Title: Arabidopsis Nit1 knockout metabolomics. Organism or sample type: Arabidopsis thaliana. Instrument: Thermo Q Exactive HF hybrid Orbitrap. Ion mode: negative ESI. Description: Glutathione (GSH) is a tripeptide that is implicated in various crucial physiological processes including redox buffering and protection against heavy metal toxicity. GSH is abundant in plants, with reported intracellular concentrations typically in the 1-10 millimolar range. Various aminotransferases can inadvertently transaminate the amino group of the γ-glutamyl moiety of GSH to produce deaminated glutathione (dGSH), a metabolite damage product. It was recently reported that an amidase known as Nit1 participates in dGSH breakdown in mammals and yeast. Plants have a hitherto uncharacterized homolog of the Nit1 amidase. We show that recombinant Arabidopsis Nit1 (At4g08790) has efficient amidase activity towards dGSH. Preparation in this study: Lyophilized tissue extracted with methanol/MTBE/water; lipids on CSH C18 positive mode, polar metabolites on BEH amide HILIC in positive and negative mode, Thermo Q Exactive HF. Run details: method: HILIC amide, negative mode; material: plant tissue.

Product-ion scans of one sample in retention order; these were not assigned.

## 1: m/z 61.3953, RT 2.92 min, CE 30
61.3930   68; 61.3969   89; 61.5785   46; 61.8543   100

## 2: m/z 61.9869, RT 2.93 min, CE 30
61.9870   100

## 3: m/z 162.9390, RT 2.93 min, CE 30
61.9870   100; 116.9197   13

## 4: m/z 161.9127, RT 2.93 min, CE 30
61.9870   6; 115.9196   100; 161.9128   26

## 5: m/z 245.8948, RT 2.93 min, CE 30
61.9870   100; 199.9013   39; 245.8948   41

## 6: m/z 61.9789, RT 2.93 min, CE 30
61.9870   100

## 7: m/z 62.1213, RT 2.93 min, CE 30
61.9870   100

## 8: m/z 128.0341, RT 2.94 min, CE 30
52.2024   1; 61.9871   1; 82.0290   2; 128.0343   100

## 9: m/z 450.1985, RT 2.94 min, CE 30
61.9870   100; 63.9913   11

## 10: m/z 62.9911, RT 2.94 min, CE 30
62.9841   100; 62.9910   30

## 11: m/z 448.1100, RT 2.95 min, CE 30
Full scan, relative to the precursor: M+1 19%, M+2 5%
61.9870   100

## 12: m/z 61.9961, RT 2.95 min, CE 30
61.9870   100

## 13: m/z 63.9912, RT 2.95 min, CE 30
63.9913   100

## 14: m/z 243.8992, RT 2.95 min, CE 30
61.9870   100; 197.9060   43; 243.8993   42

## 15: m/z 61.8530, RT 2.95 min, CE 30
61.9870   100

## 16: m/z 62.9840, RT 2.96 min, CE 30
62.9841   100; 62.9911   31

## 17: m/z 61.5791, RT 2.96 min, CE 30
61.9870   100

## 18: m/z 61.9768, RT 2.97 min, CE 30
61.9870   100

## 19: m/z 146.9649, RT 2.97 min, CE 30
61.9870   100

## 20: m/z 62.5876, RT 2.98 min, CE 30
61.9869   100; 62.9839   3; 62.9910   1

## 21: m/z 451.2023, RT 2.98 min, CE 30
61.9870   100; 63.9913   10

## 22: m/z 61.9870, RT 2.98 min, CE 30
61.9870   100

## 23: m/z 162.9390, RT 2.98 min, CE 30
61.9870   100; 116.9197   12

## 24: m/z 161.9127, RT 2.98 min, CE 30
61.9870   6; 115.9196   100; 161.9127   29

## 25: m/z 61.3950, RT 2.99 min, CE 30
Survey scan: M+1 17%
61.3936   100; 61.5778   33; 61.8546   55

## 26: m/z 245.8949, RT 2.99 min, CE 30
61.9870   100; 199.9012   43; 245.8948   50

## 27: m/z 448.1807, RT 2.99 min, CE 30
61.9870   100

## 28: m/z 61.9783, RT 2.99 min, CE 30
61.9870   100

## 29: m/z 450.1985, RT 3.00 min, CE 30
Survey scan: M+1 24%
61.9870   100; 63.9913   8

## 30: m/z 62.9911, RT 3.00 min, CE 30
62.9841   100; 62.9909   30

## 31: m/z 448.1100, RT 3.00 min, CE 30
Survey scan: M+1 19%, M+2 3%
61.9870   100

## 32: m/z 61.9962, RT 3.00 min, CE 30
61.9870   100

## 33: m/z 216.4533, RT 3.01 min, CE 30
59.0124   22; 85.0283   44; 124.8899   47; 188.8947   100

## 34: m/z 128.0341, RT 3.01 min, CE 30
57.2156   2; 81.7308   2; 128.0343   100

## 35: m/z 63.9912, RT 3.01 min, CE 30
63.9913   100

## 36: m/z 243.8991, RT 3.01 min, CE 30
61.9870   100; 197.9060   42; 243.8994   40

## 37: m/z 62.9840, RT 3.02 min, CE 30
62.9841   100; 62.9911   32

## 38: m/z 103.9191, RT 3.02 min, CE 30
103.9191   100

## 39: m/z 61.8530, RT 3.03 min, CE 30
61.9870   100

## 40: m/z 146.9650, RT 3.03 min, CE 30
61.9870   100
